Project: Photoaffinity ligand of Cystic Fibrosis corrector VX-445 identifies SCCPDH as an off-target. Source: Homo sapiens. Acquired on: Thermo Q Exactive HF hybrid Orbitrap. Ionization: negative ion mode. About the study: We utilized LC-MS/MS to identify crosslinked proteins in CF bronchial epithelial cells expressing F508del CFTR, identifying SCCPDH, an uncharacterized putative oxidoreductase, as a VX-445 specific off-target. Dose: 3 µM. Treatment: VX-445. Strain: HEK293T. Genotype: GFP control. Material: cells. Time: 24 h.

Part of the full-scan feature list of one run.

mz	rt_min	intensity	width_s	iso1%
331.023	1.79	3.1e4	8	-
136.862	1.79	3.0e4	2	-
579.028	1.79	2.2e4	25	-
528.273	1.79	2.1e4	3	-
246.091	1.79	8.8e4	4	-
246.083	1.79	4.7e4	4	-
180.033	1.79	3.4e4	4	-
84.951	1.79	3.2e4	6	-
128.996	1.79	2.8e4	26	-
229.072	1.79	2.7e4	7	-
82.954	1.80	7.0e4	6	-
506.289	1.80	5.6e4	4	32
317.007	1.80	5.0e4	8	-
267.075	1.80	4.7e4	7	-
759.278	1.80	3.1e4	4	-
197.093	1.80	2.9e4	3	-
555.009	1.80	2.4e4	4	-
247.100	1.80	5.4e4	4	-
349.013	1.80	4.7e4	9	-
299.016	1.80	4.0e4	9	-
232.932	1.80	3.9e4	6	-
252.994	1.80	3.2e4	7	-
526.165	1.80	3.0e4	4	-
190.993	1.80	2.8e4	15	-
577.032	1.80	2.8e4	4	-
463.003	1.80	2.8e4	3	-
343.070	1.80	2.7e4	6	-
127.039	1.80	2.2e4	6	-
313.081	1.81	7.4e4	7	-
283.067	1.81	3.5e4	5	-
153.981	1.81	3.3e4	6	-
514.180	1.81	3.0e4	5	-
302.991	1.81	2.9e4	6	-
363.029	1.81	2.5e4	8	-
561.037	1.81	2.5e4	20	-
308.089	1.81	3.4e4	5	-
495.029	1.81	3.1e4	13	-
509.024	1.81	2.4e4	13	-
235.003	1.82	3.0e4	8	-
451.039	1.82	2.8e4	17	-
204.981	1.82	3.2e4	8	-
438.167	1.83	5.8e4	3	-
106.040	1.83	7.5e4	1	-
170.987	1.83	6.2e4	44	-
375.156	1.84	3.1e4	5	-
74.025	1.84	2.7e4	4	-
170.045	1.84	5.7e4	4	-
565.012	1.84	2.2e4	28	-
117.055	1.85	2.0e5	7	6
515.015	1.85	2.7e4	25	-
162.838	1.87	4.5e4	3	-
160.841	1.87	4.4e4	3	-
136.862	1.87	4.1e4	5	-
342.088	1.87	4.0e4	6	-
189.076	1.87	2.5e4	4	-
249.134	1.87	2.2e4	5	-
144.066	1.87	4.3e4	5	-
187.860	1.89	1.2e5	2	-
189.858	1.89	6.6e4	2	-
195.810	1.89	4.4e4	2	-
141.867	1.89	3.9e4	2	-
173.045	1.89	3.7e4	4	-
143.864	1.89	2.3e4	3	-
197.807	1.90	5.8e4	2	-
199.805	1.90	2.7e4	2	-
124.890	1.91	3.0e4	13	-
245.903	1.92	2.7e4	1	-
106.040	1.92	1.7e5	1	-
257.028	1.92	5.2e4	4	-
296.930	1.92	2.8e4	6	-
99.009	1.93	2.2e5	2	-
136.862	1.93	5.0e4	4	-
116.071	1.93	2.7e4	5	-
300.926	1.93	3.2e4	6	-
195.953	1.93	2.2e4	10	-
235.935	1.94	2.5e4	6	-
158.082	1.94	1.5e5	5	-
233.934	1.94	8.9e4	6	-
201.997	1.94	7.8e4	6	-
245.903	1.94	6.6e4	2	-
319.002	1.94	4.1e4	37	-
248.080	1.94	2.5e4	5	-
178.050	1.95	6.6e4	6	-
216.944	1.95	6.6e4	6	-
127.076	1.95	3.2e4	4	-
185.006	1.95	2.8e4	7	-
243.906	1.95	2.5e4	2	-
299.089	1.95	2.2e4	5	-
429.000	1.95	2.1e4	6	-
110.975	1.95	1.4e5	10	-
465.018	1.95	3.3e4	36	-
180.014	1.95	2.7e4	3	-
221.004	1.95	2.2e4	3	-
236.093	1.96	7.7e4	8	-
248.893	1.96	3.4e4	7	-
298.930	1.96	7.5e4	7	-
165.019	1.96	5.4e4	3	-
220.987	1.96	2.5e4	5	-
171.066	1.97	7.9e4	5	-
193.910	1.97	3.4e4	8	-
173.003	1.97	2.1e4	2	-
134.894	1.97	3.3e4	11	-
401.899	1.97	2.1e4	9	-
159.886	1.98	6.2e4	8	-
247.898	1.98	4.6e4	7	-
242.896	1.98	3.8e4	8	-
438.027	1.98	2.4e4	11	-
103.920	1.98	2.0e5	9	-
186.905	1.98	2.7e4	9	-
248.922	1.99	9.0e4	12	-
231.943	1.99	4.9e4	9	-
197.906	1.99	3.8e4	8	-
209.949	1.99	3.0e4	6	-
295.922	1.99	2.5e4	6	-
336.879	1.99	2.2e4	8	-
93.046	1.99	1.8e5	5	-
239.904	2.00	2.0e5	9	-
106.040	2.00	1.7e5	1	-
246.895	2.00	9.6e4	9	-
249.892	2.01	8.4e4	9	-
242.899	2.01	7.4e4	9	-
213.916	2.01	7.2e4	9	-
136.862	2.01	3.9e4	2	-
597.019	2.01	2.2e4	17	-
124.983	2.01	2.2e4	9	-
89.024	2.01	1.8e5	3	-
265.912	2.01	2.5e4	9	-
244.897	2.02	1.3e5	9	-
161.913	2.02	7.1e4	9	-
216.877	2.02	1.3e5	9	-
149.912	2.02	3.9e4	8	-
240.902	2.03	2.2e5	9	-
316.921	2.03	3.3e4	10	-
244.903	2.03	2.2e4	9	-
246.892	2.03	2.3e4	9	-
106.041	2.04	6.4e4	2	-
497.168	2.04	5.2e4	18	-
747.568	2.04	3.1e4	13	47
168.886	2.05	9.0e4	13	-
243.892	2.05	3.3e4	3	-
310.967	2.06	2.5e4	6	-
590.381	2.06	3.9e4	9	-
224.908	2.06	2.6e4	7	-
333.092	2.07	3.2e4	14	-
170.883	2.08	3.2e4	13	-
122.893	2.08	9.9e4	13	-
212.884	2.08	3.0e4	13	-
216.877	2.09	1.5e5	5	-
186.897	2.09	2.6e4	7	-
106.041	2.09	1.3e5	1	-
132.867	2.10	1.5e5	16	-
136.862	2.10	4.3e4	9	-
181.050	2.10	1.3e5	9	-
189.858	2.11	6.7e4	4	-
190.054	2.11	2.1e5	5	8
187.860	2.11	9.2e4	4	-
141.867	2.11	3.9e4	4	-
400.014	2.11	3.2e4	3	-
195.810	2.12	3.2e4	5	-
143.864	2.12	2.5e4	4	-
197.807	2.12	4.8e4	5	-
303.081	2.13	4.6e4	3	-
322.077	2.13	3.0e4	4	-
199.805	2.13	2.7e4	5	-
370.995	2.13	2.5e4	5	-
332.096	2.13	3.3e4	3	-
307.096	2.13	3.3e4	3	-
188.092	2.14	1.3e5	5	-
220.107	2.14	3.4e4	5	-
437.214	2.14	9.3e4	3	21
146.082	2.14	3.7e4	5	-
88.040	2.14	3.4e4	6	-
445.200	2.14	3.2e4	3	-
246.095	2.14	2.6e4	4	-
135.010	2.15	6.3e4	2	-
286.091	2.15	5.9e4	5	-
459.196	2.15	2.3e4	3	-
152.116	2.15	2.7e4	6	-
103.040	2.16	8.4e4	10	-
226.089	2.16	2.7e4	4	-
288.107	2.16	8.5e4	4	-
331.117	2.16	5.3e4	4	-
80.965	2.16	3.7e4	8	-
243.103	2.16	7.7e4	4	-
332.114	2.16	6.2e4	5	-
287.110	2.16	4.5e4	4	-
129.036	2.16	2.6e4	9	-
357.114	2.16	2.1e4	3	-
131.013	2.17	1.6e5	2	-
216.054	2.17	2.8e4	9	-
217.050	2.18	4.5e4	7	-
135.010	2.19	1.1e5	2	-
89.005	2.19	1.1e5	4	-
221.023	2.21	4.0e4	13	-
161.023	2.21	2.2e4	11	-
150.026	2.22	4.6e4	10	-
208.991	2.22	2.2e4	15	-
89.005	2.23	1.1e5	3	-
176.038	2.23	1.1e5	8	-
207.009	2.23	3.1e4	13	-
318.028	2.23	2.3e4	14	-
246.026	2.23	9.0e4	10	-
206.021	2.23	2.7e4	12	-
206.013	2.23	2.4e4	14	-
98.061	2.23	2.5e4	7	-
130.016	2.24	1.9e5	13	-
247.028	2.24	1.4e5	10	-
177.018	2.24	9.0e4	11	-
221.026	2.24	8.9e4	9	-
175.020	2.24	7.1e4	9	-
106.040	2.24	6.8e4	2	-
574.394	2.24	5.8e4	21	24
231.010	2.24	2.6e4	9	-
246.031	2.24	2.1e4	11	-
263.034	2.24	9.9e4	9	-
174.024	2.24	7.4e4	8	22
219.030	2.24	2.4e4	12	-
217.034	2.25	8.5e4	10	-
276.019	2.25	4.9e4	9	-
134.013	2.25	3.1e4	9	-
260.045	2.25	2.8e4	8	-
203.015	2.25	2.2e5	6	-
202.019	2.25	2.1e5	6	-
262.038	2.25	1.4e5	9	-
132.015	2.25	1.3e5	12	-
135.010	2.25	1.3e5	4	-
157.015	2.25	1.1e5	13	-
231.016	2.25	4.9e4	8	-
230.014	2.25	3.0e4	7	-
275.018	2.25	2.9e4	7	-
173.027	2.25	2.7e4	9	-
222.025	2.25	2.3e4	13	-
232.012	2.26	1.8e5	9	-
261.042	2.26	8.8e4	9	-
166.050	2.26	8.0e4	19	-
103.024	2.26	4.6e4	13	-
277.016	2.26	4.5e4	9	-
161.006	2.26	2.8e4	6	-
216.038	2.26	2.1e4	9	-
218.031	2.26	1.7e5	10	21
219.027	2.26	1.4e5	9	-
305.049	2.26	4.2e4	7	-
307.041	2.26	3.2e4	8	-
164.983	2.26	2.3e4	15	-
133.991	2.27	1.9e5	4	-
89.005	2.27	1.2e5	10	-
306.045	2.27	5.4e4	8	-
245.030	2.27	4.2e4	9	-
207.018	2.27	4.0e4	11	-
290.033	2.27	3.0e4	7	-
151.022	2.27	9.0e4	12	-
247.022	2.27	7.3e4	9	-
274.021	2.27	3.5e4	7	-
187.003	2.27	2.5e4	8	-
135.010	2.27	1.2e5	2	-
573.391	2.28	1.7e5	20	-
202.019	2.28	1.9e5	4	-
202.024	2.28	2.9e4	11	-
138.987	2.28	2.3e4	17	-
195.026	2.28	2.1e4	14	-
205.020	2.29	2.5e4	3	-
133.011	2.29	2.2e5	6	-
526.166	2.29	1.4e5	8	31
201.022	2.29	7.5e4	10	-
129.020	2.29	5.5e4	12	-
73.029	2.29	4.5e4	8	-
275.037	2.29	3.5e4	6	-
116.999	2.30	4.1e4	14	-
274.040	2.30	2.8e4	7	-
93.046	2.30	2.2e4	7	-
116.034	2.30	5.3e4	5	-
88.009	2.30	3.1e4	15	-
205.020	2.30	2.3e4	3	-
231.029	2.31	1.3e5	8	-
230.033	2.31	1.1e5	7	-
135.010	2.31	1.1e5	1	-
220.065	2.31	3.2e4	7	-
134.013	2.31	2.5e4	1	-
161.006	2.31	2.5e4	4	-
229.037	2.31	2.4e4	7	-
106.040	2.32	6.4e4	1	-
137.035	2.32	3.0e4	7	-
176.019	2.32	2.2e4	14	-
135.010	2.33	1.2e5	6	-
124.121	2.33	6.1e4	4	-
167.127	2.34	2.2e4	5	-
133.009	2.34	3.7e4	17	-
136.862	2.34	2.6e4	7	-
178.018	2.34	4.0e4	17	-
87.009	2.35	4.0e4	10	-
132.012	2.38	3.0e4	16	-
136.862	2.38	2.8e4	1	-
259.061	2.38	2.4e4	6	-
162.838	2.39	3.6e4	9	-
151.019	2.39	2.2e4	17	-
134.014	2.39	2.1e4	3	-
179.014	2.39	5.3e4	9	-
171.046	2.39	2.8e4	6	-
136.862	2.40	2.5e4	3	-
173.045	2.41	6.4e4	7	-
160.841	2.41	4.2e4	8	-
107.012	2.41	2.2e4	17	-
160.935	2.41	4.6e4	10	-
161.024	2.41	2.7e4	2	-
247.042	2.42	4.8e4	1	-
246.045	2.42	4.5e4	1	-
245.049	2.42	2.2e4	1	-
159.027	2.43	1.6e5	2	-
201.042	2.43	1.0e5	1	-
158.031	2.43	9.6e4	1	-
177.038	2.43	6.2e4	1	-
204.034	2.43	4.1e4	2	-
236.009	2.43	3.7e4	2	-
171.946	2.43	3.7e4	2	-
259.044	2.43	3.3e4	1	-
176.041	2.43	2.9e4	1	-
280.016	2.43	2.4e4	2	-
281.012	2.43	2.3e4	2	-
258.047	2.43	2.2e4	1	-
133.031	2.43	1.2e5	2	-
275.056	2.43	8.3e4	2	-
237.005	2.43	6.9e4	2	-
145.050	2.43	6.6e4	8	-
274.060	2.43	6.1e4	2	-
179.033	2.43	3.2e4	2	-
132.034	2.43	3.0e4	2	-
178.037	2.43	2.5e4	2	-
243.068	2.43	2.4e4	1	-
231.049	2.44	3.7e4	2	-
230.052	2.44	2.9e4	1	-
233.044	2.44	1.3e5	5	-
187.047	2.44	2.2e5	3	20
232.048	2.44	7.5e4	5	-
186.998	2.45	3.0e4	2	-
187.053	2.45	2.9e4	2	-
109.040	2.45	2.6e4	1	-
597.019	2.45	2.2e4	2	-
187.051	2.45	5.1e4	2	-
265.019	2.45	3.1e4	2	-
774.531	2.45	3.1e4	2	-
395.014	2.45	2.9e4	1	-
207.004	2.45	2.2e4	2	-
182.987	2.45	2.1e4	3	-
135.026	2.46	2.0e5	14	-
144.959	2.46	4.0e4	3	-
270.975	2.46	2.4e4	2	-
505.011	2.46	2.3e4	8	-
160.029	2.46	1.1e5	4	-
465.018	2.46	4.5e4	2	-
244.968	2.46	3.6e4	2	-
389.005	2.46	3.6e4	2	-
497.024	2.46	3.3e4	1	-
463.022	2.46	2.9e4	1	-
367.004	2.46	2.8e4	7	-
192.001	2.46	2.6e4	2	-
448.180	2.47	1.5e5	5	-
307.002	2.47	4.5e4	3	-
226.995	2.47	5.3e4	5	-
383.015	2.47	5.2e4	2	-
305.023	2.47	3.6e4	2	-
760.515	2.48	1.3e5	9	-
455.014	2.48	4.6e4	3	-
299.056	2.48	4.5e4	3	-
192.998	2.48	9.5e4	14	-
786.531	2.48	7.9e4	10	-
209.004	2.48	5.8e4	2	-
356.999	2.48	4.8e4	2	-
89.232	2.49	1.2e5	6	-
88.818	2.49	1.2e5	6	-
371.014	2.49	3.5e4	3	-
368.999	2.49	7.9e4	3	-
788.546	2.50	1.1e5	8	54
130.992	2.50	6.3e4	6	-
232.975	2.50	1.7e5	15	-
188.949	2.50	8.2e4	11	-
325.008	2.50	6.4e4	6	-
447.184	2.50	6.4e4	5	-
162.998	2.50	4.6e4	9	-
180.989	2.50	4.3e4	7	-
231.967	2.51	1.5e5	6	-
234.976	2.51	1.0e5	4	-
761.518	2.51	8.8e4	6	-
323.013	2.51	8.6e4	4	-
308.998	2.51	8.4e4	4	-
405.017	2.51	6.0e4	16	-
485.338	2.51	5.7e4	6	-
176.997	2.51	3.8e4	1	-
273.017	2.51	6.8e4	12	-
337.029	2.51	5.2e4	4	-
155.951	2.51	7.3e4	22	-
375.091	2.51	6.7e4	6	-
116.023	2.51	5.1e4	4	-
192.989	2.51	5.0e4	6	-
323.007	2.52	9.2e4	6	-
218.456	2.52	4.9e4	4	-
886.555	2.52	8.9e4	7	-
387.026	2.52	5.7e4	7	-
487.021	2.52	5.3e4	4	-
351.009	2.53	8.1e4	2	-
373.010	2.53	8.3e4	5	-
